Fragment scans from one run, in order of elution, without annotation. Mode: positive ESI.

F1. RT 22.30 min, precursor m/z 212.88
peakList <- data.frame(Mz = c(53.85, 77.64, 81.64, 102.43, 127.23, 129.22, 129.23, 141.15, 142.15, 143.14, 143.16, 144.16, 145.13, 145.15, 152.09, 153.08, 155.07, 156.84, 168.01, 169.01, 170.01, 171.01, 179.95, 182.97, 197.90, 198.89, 212.88, 212.92),
  relInt = c(2, 5, 2, 2, 1, 2, 2, 2, 2, 2, 2, 4, 1, 1, 1, 2, 2, 1, 2, 27, 18, 11, 2, 1, 17, 4, 100, 3))

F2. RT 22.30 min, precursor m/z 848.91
peakList <- data.frame(Mz = c(91.46, 92.45, 156.95, 157.94, 158.94, 158.95, 159.08, 162.96, 193.95, 224.70, 226.71, 227.71, 242.67, 267.62, 292.74, 294.75, 295.79, 363.09, 364.11, 366.19, 429.68, 431.72, 432.73, 445.02, 498.57, 500.61, 569.78, 577.43),
  relInt = c(100, 3, 23, 4, 4, 27, 3, 3, 5, 7, 88, 9, 4, 3, 5, 14, 3, 23, 4, 3, 9, 15, 4, 3, 5, 8, 4, 3))

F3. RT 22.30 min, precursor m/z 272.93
peakList <- data.frame(Mz = c(81.52, 83.50, 118.32, 128.23, 149.14, 155.09, 159.05, 173.00, 187.92, 204.88, 229.89, 231.82, 255.85, 272.93, 272.97),
  relInt = c(8, 6, 9, 11, 8, 10, 12, 7, 9, 5, 6, 6, 6, 100, 8))

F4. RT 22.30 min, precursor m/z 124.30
peakList <- data.frame(Mz = c(81.63, 82.62, 83.61, 84.58, 124.25, 124.30),
  relInt = c(10, 10, 57, 7, 26, 100))

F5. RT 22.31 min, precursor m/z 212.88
peakList <- data.frame(Mz = c(91.46, 113.35, 116.33, 117.32, 128.23, 129.23, 142.15, 143.14, 144.14, 144.16, 145.14, 145.15, 155.07, 167.01, 169.01, 170.01, 171.01, 174.35, 178.95, 197.90, 212.81, 212.88),
  relInt = c(3, 2, 3, 2, 2, 3, 2, 2, 3, 4, 2, 2, 6, 1, 53, 24, 1, 1, 2, 34, 1, 100))

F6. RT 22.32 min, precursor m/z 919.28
peakList <- data.frame(Mz = c(91.46, 134.16, 156.95, 158.95, 159.09, 186.89, 190.97, 210.92, 216.69, 226.71, 227.71, 228.70, 291.89, 292.74, 294.75, 297.85, 338.25, 363.09, 364.10, 416.88, 431.72, 432.73, 498.57, 500.61, 561.07, 614.91, 917.24, 919.12),
  relInt = c(100, 6, 24, 27, 5, 5, 6, 5, 16, 74, 5, 5, 5, 8, 14, 5, 6, 42, 5, 6, 37, 5, 12, 9, 5, 5, 5, 5))

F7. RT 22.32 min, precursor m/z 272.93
peakList <- data.frame(Mz = c(129.25, 130.23, 146.12, 156.95, 159.05, 169.92, 171.04, 171.99, 176.05, 198.91, 199.88, 272.89, 272.93, 272.97),
  relInt = c(10, 9, 7, 5, 14, 6, 10, 14, 5, 9, 7, 9, 100, 4))

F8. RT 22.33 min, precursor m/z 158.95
peakList <- data.frame(Mz = c(65.68, 73.70, 91.45, 91.53, 95.53, 115.33, 116.26, 142.15, 159.09),
  relInt = c(11, 5, 100, 3, 4, 11, 3, 6, 7))

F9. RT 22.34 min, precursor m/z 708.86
peakList <- data.frame(Mz = c(89.55, 91.46, 93.44, 101.47, 143.02, 156.95, 158.95, 216.69, 224.70, 226.71, 227.71, 228.71, 292.74, 294.75, 363.09, 366.20, 708.58, 708.68),
  relInt = c(3, 47, 2, 3, 2, 5, 16, 4, 3, 100, 7, 3, 11, 4, 12, 3, 4, 3))

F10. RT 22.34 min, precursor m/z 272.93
peakList <- data.frame(Mz = c(84.62, 92.53, 122.33, 135.13, 146.12, 147.06, 156.95, 171.99, 172.99, 187.92, 205.87, 272.93, 272.97),
  relInt = c(8, 12, 5, 5, 17, 7, 5, 5, 9, 10, 7, 100, 10))

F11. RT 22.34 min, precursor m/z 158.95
peakList <- data.frame(Mz = c(65.68, 91.46, 91.90, 92.45, 115.33, 141.18),
  relInt = c(13, 100, 2, 8, 5, 5))

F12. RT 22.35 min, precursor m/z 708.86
peakList <- data.frame(Mz = c(89.56, 91.46, 101.47, 156.95, 158.95, 162.90, 211.84, 224.70, 226.71, 230.85, 232.86, 258.84, 281.72, 287.99, 292.74, 293.74, 294.75, 310.88, 363.10, 429.69, 431.72, 505.18, 706.45, 706.62, 708.68),
  relInt = c(8, 71, 3, 10, 20, 2, 2, 7, 100, 2, 3, 3, 2, 2, 14, 7, 11, 2, 6, 3, 3, 2, 2, 4, 8))

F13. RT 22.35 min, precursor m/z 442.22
peakList <- data.frame(Mz = c(83.49, 106.40, 122.29, 146.08, 153.08, 157.08, 158.94, 170.90, 177.04, 200.96, 201.96, 212.93, 215.94, 217.87, 226.71, 260.82, 273.88, 284.02, 313.15, 315.05, 315.18, 316.06, 374.38, 385.71, 397.60, 442.22, 442.29, 442.34),
  relInt = c(8, 4, 4, 8, 7, 9, 4, 15, 11, 6, 8, 4, 5, 6, 11, 4, 7, 5, 6, 8, 7, 4, 8, 5, 5, 100, 10, 5))

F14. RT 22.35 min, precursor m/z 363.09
peakList <- data.frame(Mz = c(91.46, 158.95, 226.70),
  relInt = c(100, 63, 20))

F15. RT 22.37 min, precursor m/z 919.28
peakList <- data.frame(Mz = c(91.46, 101.46, 107.29, 133.25, 156.95, 158.95, 170.90, 175.97, 180.93, 224.70, 226.71, 227.71, 232.66, 292.74, 294.75, 295.76, 361.07, 363.09, 429.68, 431.72, 442.22, 493.68, 498.57, 500.61, 654.18, 729.00, 919.13, 919.15),
  relInt = c(100, 5, 5, 5, 21, 22, 4, 5, 3, 3, 67, 6, 5, 7, 6, 3, 5, 14, 5, 21, 3, 3, 8, 8, 4, 3, 4, 4))

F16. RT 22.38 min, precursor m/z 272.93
peakList <- data.frame(Mz = c(55.81, 63.71, 81.51, 106.44, 124.30, 159.05, 160.05, 166.06, 169.01, 172.00, 174.97, 182.57, 184.94, 188.95, 272.85, 272.93),
  relInt = c(9, 7, 8, 8, 6, 4, 6, 7, 7, 15, 7, 8, 5, 5, 4, 100))

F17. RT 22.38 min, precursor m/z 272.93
peakList <- data.frame(Mz = c(81.51, 97.49, 129.27, 130.23, 159.05, 172.00, 173.97, 174.97, 272.90, 272.93, 272.97),
  relInt = c(7, 5, 5, 4, 12, 5, 5, 7, 12, 100, 5))

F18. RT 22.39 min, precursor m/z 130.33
peakList <- data.frame(Mz = c(49.95, 59.82, 59.82, 77.64, 88.62, 130.33),
  relInt = c(5, 15, 13, 8, 100, 51))

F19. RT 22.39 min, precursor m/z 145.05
peakList <- data.frame(Mz = c(63.65, 104.33, 122.19, 132.12, 133.11),
  relInt = c(100, 13, 21, 88, 4))

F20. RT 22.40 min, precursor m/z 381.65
peakList <- data.frame(Mz = c(83.60, 91.45, 101.46, 107.29, 109.28, 123.26, 133.23, 145.15, 158.95, 171.95, 175.86, 175.97, 176.83, 182.96, 182.98, 188.90, 194.95, 195.93, 209.92, 221.88, 225.91, 248.81, 353.40, 381.50, 381.65),
  relInt = c(12, 9, 14, 12, 6, 12, 7, 7, 11, 11, 12, 22, 5, 14, 10, 10, 11, 12, 7, 19, 12, 13, 8, 7, 100))

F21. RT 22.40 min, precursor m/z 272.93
peakList <- data.frame(Mz = c(104.42, 131.24, 158.05, 159.05, 174.04, 272.83, 272.93),
  relInt = c(7, 7, 8, 3, 8, 6, 100))

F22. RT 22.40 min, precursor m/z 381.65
peakList <- data.frame(Mz = c(107.30, 108.31, 115.34, 133.23, 139.13, 143.15, 151.13, 158.09, 175.90, 175.97, 177.94, 179.99, 188.87, 191.02, 195.95, 211.92, 216.93, 235.88, 246.81, 254.85, 291.90, 315.08, 322.18, 326.10, 359.82, 371.38, 381.61, 381.64),
  relInt = c(10, 9, 11, 7, 15, 13, 9, 14, 8, 20, 11, 13, 12, 12, 7, 12, 9, 10, 7, 9, 13, 12, 8, 8, 10, 8, 8, 100))

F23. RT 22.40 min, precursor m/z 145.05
peakList <- data.frame(Mz = c(63.65, 70.73, 91.42, 104.32, 122.19, 123.19, 132.12, 133.11),
  relInt = c(100, 3, 3, 5, 20, 4, 99, 2))

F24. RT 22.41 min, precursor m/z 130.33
peakList <- data.frame(Mz = c(51.02, 74.72, 83.61, 84.62, 88.62, 105.40, 130.33),
  relInt = c(4, 15, 8, 9, 61, 7, 100))

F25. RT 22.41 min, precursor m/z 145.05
peakList <- data.frame(Mz = c(63.65, 104.33, 122.19, 132.12),
  relInt = c(100, 7, 27, 88))

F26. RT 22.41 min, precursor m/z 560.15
peakList <- data.frame(Mz = c(81.51, 83.49, 85.63, 91.46, 102.51, 133.23, 147.16, 148.16, 158.95, 160.99, 183.98, 186.91, 216.69, 216.85, 218.70, 226.71, 259.99, 371.46, 372.46, 386.64, 424.03, 434.20, 457.45, 459.41, 552.44, 559.99, 560.15, 560.50),
  relInt = c(8, 3, 3, 11, 2, 2, 2, 2, 8, 2, 2, 2, 9, 2, 2, 20, 2, 2, 2, 2, 2, 2, 2, 2, 2, 3, 100, 2))

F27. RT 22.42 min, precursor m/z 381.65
peakList <- data.frame(Mz = c(69.72, 91.46, 109.28, 120.33, 143.02, 158.59, 159.95, 169.99, 175.97, 176.98, 194.95, 200.86, 221.90, 244.82, 254.85, 282.90, 294.94, 325.09, 334.15, 381.65),
  relInt = c(10, 9, 10, 6, 8, 13, 10, 5, 28, 13, 7, 8, 8, 7, 9, 5, 5, 7, 5, 100))

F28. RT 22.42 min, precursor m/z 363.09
peakList <- data.frame(Mz = c(91.46, 158.95, 226.71),
  relInt = c(100, 38, 11))

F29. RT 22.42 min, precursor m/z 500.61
peakList <- data.frame(Mz = c(91.46, 119.29, 156.95, 158.95, 159.95, 160.09, 201.93, 224.71, 226.71, 227.71, 228.70, 233.87, 304.05, 441.62, 500.52),
  relInt = c(100, 2, 3, 64, 2, 2, 2, 3, 77, 4, 2, 2, 2, 2, 2))

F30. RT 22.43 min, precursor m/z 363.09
peakList <- data.frame(Mz = c(91.46, 92.45, 158.95, 226.71),
  relInt = c(100, 2, 49, 12))

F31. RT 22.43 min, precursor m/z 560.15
peakList <- data.frame(Mz = c(81.52, 91.46, 92.55, 101.46, 130.29, 133.23, 145.15, 158.95, 165.07, 177.01, 193.94, 202.87, 211.89, 216.69, 218.68, 222.75, 226.70, 228.71, 275.87, 275.94, 284.69, 286.70, 302.12, 473.72, 519.30, 558.15, 560.15, 560.19),
  relInt = c(5, 14, 1, 2, 1, 3, 2, 9, 1, 1, 1, 1, 2, 14, 2, 1, 19, 2, 1, 2, 1, 2, 1, 2, 1, 2, 100, 2))

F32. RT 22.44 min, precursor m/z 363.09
peakList <- data.frame(Mz = c(91.46, 158.95, 226.71),
  relInt = c(100, 45, 15))

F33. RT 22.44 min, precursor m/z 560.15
peakList <- data.frame(Mz = c(45.90, 59.82, 81.51, 83.49, 83.50, 89.55, 91.46, 108.38, 111.35, 133.23, 143.02, 149.00, 158.95, 165.07, 193.92, 216.69, 217.86, 218.68, 226.71, 231.84, 286.96, 301.96, 444.21, 550.92, 558.15, 560.15, 560.19, 560.22),
  relInt = c(2, 2, 9, 3, 1, 2, 21, 2, 2, 4, 2, 2, 7, 2, 2, 16, 1, 4, 18, 2, 1, 2, 1, 2, 1, 100, 2, 1))

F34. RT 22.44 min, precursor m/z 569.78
peakList <- data.frame(Mz = c(91.46, 156.95, 158.95, 174.04, 176.97, 194.93, 224.70, 226.71, 227.71, 229.94, 292.74, 568.23, 569.45),
  relInt = c(56, 4, 25, 4, 2, 2, 7, 100, 4, 3, 6, 2, 7))

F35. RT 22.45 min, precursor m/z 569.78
peakList <- data.frame(Mz = c(59.82, 91.46, 158.95, 224.70, 226.71, 227.71, 292.74, 294.75, 568.23, 569.45),
  relInt = c(2, 39, 25, 6, 100, 5, 5, 3, 2, 5))

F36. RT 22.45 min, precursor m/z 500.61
peakList <- data.frame(Mz = c(57.84, 91.46, 93.44, 145.17, 156.95, 158.95, 159.95, 160.94, 174.04, 176.04, 224.70, 226.71, 227.71, 457.44, 469.52, 477.18),
  relInt = c(4, 82, 2, 2, 6, 73, 7, 2, 3, 2, 6, 100, 4, 3, 2, 2))

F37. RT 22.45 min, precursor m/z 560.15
peakList <- data.frame(Mz = c(73.63, 81.51, 81.52, 83.50, 89.56, 91.46, 121.32, 133.23, 135.13, 140.13, 149.06, 158.95, 182.94, 216.69, 216.90, 218.68, 219.70, 225.70, 226.71, 226.75, 284.75, 286.87, 286.96, 360.45, 517.39, 558.24, 560.15, 560.20),
  relInt = c(2, 7, 2, 2, 4, 16, 2, 2, 2, 2, 2, 14, 2, 13, 2, 6, 2, 2, 21, 2, 3, 2, 2, 2, 2, 2, 100, 5))

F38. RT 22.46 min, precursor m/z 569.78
peakList <- data.frame(Mz = c(91.46, 156.95, 158.95, 224.70, 226.71, 227.71, 294.75),
  relInt = c(41, 2, 22, 5, 100, 2, 2))

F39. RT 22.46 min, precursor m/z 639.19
peakList <- data.frame(Mz = c(59.82, 68.74, 91.46, 135.14, 156.95, 158.95, 184.98, 210.88, 224.70, 226.71, 227.71, 292.74, 294.75, 384.70, 636.88, 638.93),
  relInt = c(2, 2, 71, 3, 7, 20, 2, 3, 3, 100, 10, 7, 6, 2, 5, 5))

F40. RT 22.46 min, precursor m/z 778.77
peakList <- data.frame(Mz = c(81.60, 91.46, 92.45, 134.78, 150.14, 156.95, 158.94, 158.95, 160.99, 162.02, 165.07, 178.89, 194.83, 226.71, 292.74, 294.75, 295.75, 297.85, 363.09, 364.10, 429.68, 431.72, 432.73, 500.61, 723.77, 744.47, 778.43, 778.67),
  relInt = c(3, 58, 5, 3, 3, 8, 3, 22, 3, 3, 4, 4, 3, 100, 8, 7, 3, 3, 11, 3, 4, 7, 3, 3, 3, 2, 4, 4))

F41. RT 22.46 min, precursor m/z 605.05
peakList <- data.frame(Mz = c(89.56, 91.45, 111.43, 124.15, 133.23, 135.23, 156.95, 159.09, 161.01, 174.04, 176.05, 222.89, 226.71, 226.91, 233.88, 267.97, 292.74, 294.75, 295.98, 338.29, 363.10, 392.74, 500.62, 557.00, 603.09, 604.92, 605.05, 605.13),
  relInt = c(2, 19, 4, 2, 4, 3, 2, 2, 3, 4, 3, 2, 3, 2, 3, 3, 3, 4, 2, 2, 2, 3, 2, 2, 4, 2, 100, 4))

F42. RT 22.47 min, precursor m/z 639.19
peakList <- data.frame(Mz = c(91.46, 134.24, 158.95, 224.70, 226.71, 227.71, 292.74, 294.75, 340.32, 363.10, 638.94),
  relInt = c(52, 2, 20, 7, 100, 3, 8, 2, 3, 2, 4))

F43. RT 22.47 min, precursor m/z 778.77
peakList <- data.frame(Mz = c(91.46, 92.45, 95.48, 95.53, 149.00, 156.95, 158.95, 160.99, 164.88, 178.89, 188.95, 193.95, 205.91, 226.71, 234.87, 242.67, 255.95, 274.92, 292.74, 294.75, 295.76, 363.09, 429.68, 431.72, 500.62, 569.77, 778.67, 778.70),
  relInt = c(70, 4, 2, 3, 3, 12, 19, 3, 3, 3, 2, 3, 3, 100, 3, 2, 3, 3, 8, 4, 3, 16, 3, 4, 3, 3, 3, 3))

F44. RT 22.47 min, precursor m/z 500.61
peakList <- data.frame(Mz = c(91.46, 101.46, 121.24, 124.30, 136.24, 156.95, 158.95, 159.95, 162.02, 162.10, 176.05, 213.93, 224.70, 226.71, 227.71, 234.88, 268.38, 294.76, 339.31, 345.20),
  relInt = c(79, 6, 3, 2, 2, 5, 56, 2, 2, 3, 3, 3, 7, 100, 7, 2, 3, 3, 3, 3))

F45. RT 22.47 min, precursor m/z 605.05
peakList <- data.frame(Mz = c(45.90, 69.74, 81.58, 89.50, 89.55, 91.46, 91.54, 99.49, 158.95, 170.03, 174.04, 210.77, 223.90, 226.71, 242.80, 247.89, 275.94, 293.02, 329.16, 374.55, 415.89, 434.16, 562.22, 575.52, 602.93, 603.07, 605.05, 605.13),
  relInt = c(3, 3, 3, 3, 3, 14, 3, 3, 13, 3, 4, 3, 4, 4, 2, 3, 3, 3, 2, 3, 3, 4, 3, 3, 3, 3, 100, 5))

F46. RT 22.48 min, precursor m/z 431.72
peakList <- data.frame(Mz = c(59.82, 91.46, 101.46, 156.95, 158.95, 226.71, 430.10, 432.06),
  relInt = c(4, 100, 16, 4, 71, 53, 7, 3))

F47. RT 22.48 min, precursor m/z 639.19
peakList <- data.frame(Mz = c(91.46, 156.95, 158.95, 224.70, 226.71, 227.71, 638.85, 638.94),
  relInt = c(48, 5, 14, 3, 100, 6, 3, 5))

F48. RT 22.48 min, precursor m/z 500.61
peakList <- data.frame(Mz = c(91.46, 101.46, 156.95, 158.95, 164.88, 174.03, 224.70, 226.71, 227.71),
  relInt = c(78, 2, 4, 44, 2, 2, 2, 100, 5))

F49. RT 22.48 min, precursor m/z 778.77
peakList <- data.frame(Mz = c(81.58, 91.46, 98.51, 101.46, 150.13, 156.95, 158.95, 172.85, 193.94, 194.83, 226.71, 227.71, 228.71, 292.74, 294.75, 363.09, 406.89, 429.69, 431.72, 778.45, 778.57),
  relInt = c(3, 55, 2, 2, 3, 18, 11, 2, 5, 2, 100, 2, 2, 11, 8, 15, 2, 2, 8, 4, 3))

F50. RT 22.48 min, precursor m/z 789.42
peakList <- data.frame(Mz = c(65.68, 73.68, 81.52, 91.46, 101.47, 151.08, 158.95, 159.02, 174.00, 174.04, 175.97, 194.87, 226.70, 226.73, 257.97, 296.92, 300.89, 331.19, 372.13, 374.34, 383.55, 413.91, 522.01, 748.56, 787.62, 789.37, 789.42, 789.77),
  relInt = c(4, 7, 2, 5, 3, 3, 6, 4, 3, 4, 4, 4, 11, 3, 2, 2, 2, 2, 3, 2, 3, 3, 2, 3, 2, 2, 100, 4))

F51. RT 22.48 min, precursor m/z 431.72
peakList <- data.frame(Mz = c(59.82, 91.46, 101.46, 158.95, 226.71, 430.10),
  relInt = c(3, 98, 15, 100, 73, 9))

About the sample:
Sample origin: Pseudomonas aeruginosa
Instrument: timsTOF Pro
Sample: medium: LB medium; strain: isolate MHH16050; time: grown to OD600 about 2; extract: methanol; method: reversed-phase C18 LC-MS, ESI positive, timsTOF Pro; material: bacterial cell pellet
Dataset: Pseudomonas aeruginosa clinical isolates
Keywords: Pseudomonas aeruginosa
Accession: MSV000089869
